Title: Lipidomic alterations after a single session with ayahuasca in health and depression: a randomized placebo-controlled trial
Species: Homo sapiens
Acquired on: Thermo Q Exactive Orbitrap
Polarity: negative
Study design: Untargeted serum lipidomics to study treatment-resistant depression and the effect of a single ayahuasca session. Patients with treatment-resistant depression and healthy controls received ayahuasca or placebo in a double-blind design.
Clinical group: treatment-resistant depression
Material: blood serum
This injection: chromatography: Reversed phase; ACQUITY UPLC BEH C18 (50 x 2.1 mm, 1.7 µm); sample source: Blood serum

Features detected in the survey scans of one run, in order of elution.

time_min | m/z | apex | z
9.05 | 256.9459 | 1.5e5 | -
9.05 | 345.1555 | 1.4e5 | -
9.05 | 283.2282 | 1.0e5 | -
9.06 | 787.5973 | 3.2e5 | -
9.06 | 465.2534 | 3.0e5 | -
9.06 | 132.8678 | 1.8e5 | -
9.06 | 336.9643 | 1.6e5 | -
9.06 | 418.9135 | 1.6e5 | -
9.06 | 495.3172 | 1.6e5 | -
9.06 | 466.0352 | 1.5e5 | -
9.06 | 229.1079 | 1.5e5 | -
9.07 | 563.2748 | 3.6e5 | -
9.07 | 826.5971 | 2.5e5 | -
9.07 | 509.3157 | 1.8e5 | -
9.07 | 694.3018 | 1.7e5 | -
9.07 | 431.2278 | 1.7e5 | -
9.07 | 461.2400 | 1.3e5 | -
9.09 | 671.2956 | 2.8e5 | -
9.09 | 125.0971 | 2.0e5 | -
9.09 | 588.3070 | 1.6e5 | -
9.09 | 375.2028 | 1.4e5 | -
9.09 | 371.1705 | 1.4e5 | -
9.10 | 465.0395 | 4.1e5 | -
9.10 | 465.2443 | 2.1e5 | -
9.10 | 551.3427 | 2.0e5 | -
9.10 | 522.2384 | 1.7e5 | -
9.11 | 327.2539 | 1.9e5 | -
9.11 | 259.1552 | 1.6e5 | -
9.11 | 201.0768 | 1.5e5 | -
9.11 | 619.3243 | 1.5e5 | -
9.11 | 194.9885 | 1.3e5 | -
9.11 | 216.9191 | 1.3e5 | -
9.11 | 280.9739 | 1.3e5 | -
9.12 | 377.0035 | 1.6e5 | -
9.12 | 317.1968 | 1.5e5 | -
9.12 | 148.9701 | 1.5e5 | -
9.12 | 364.9858 | 1.5e5 | -
9.12 | 264.9462 | 1.4e5 | -
9.12 | 287.1863 | 1.1e5 | -
9.13 | 761.5817 | 1.9e5 | -
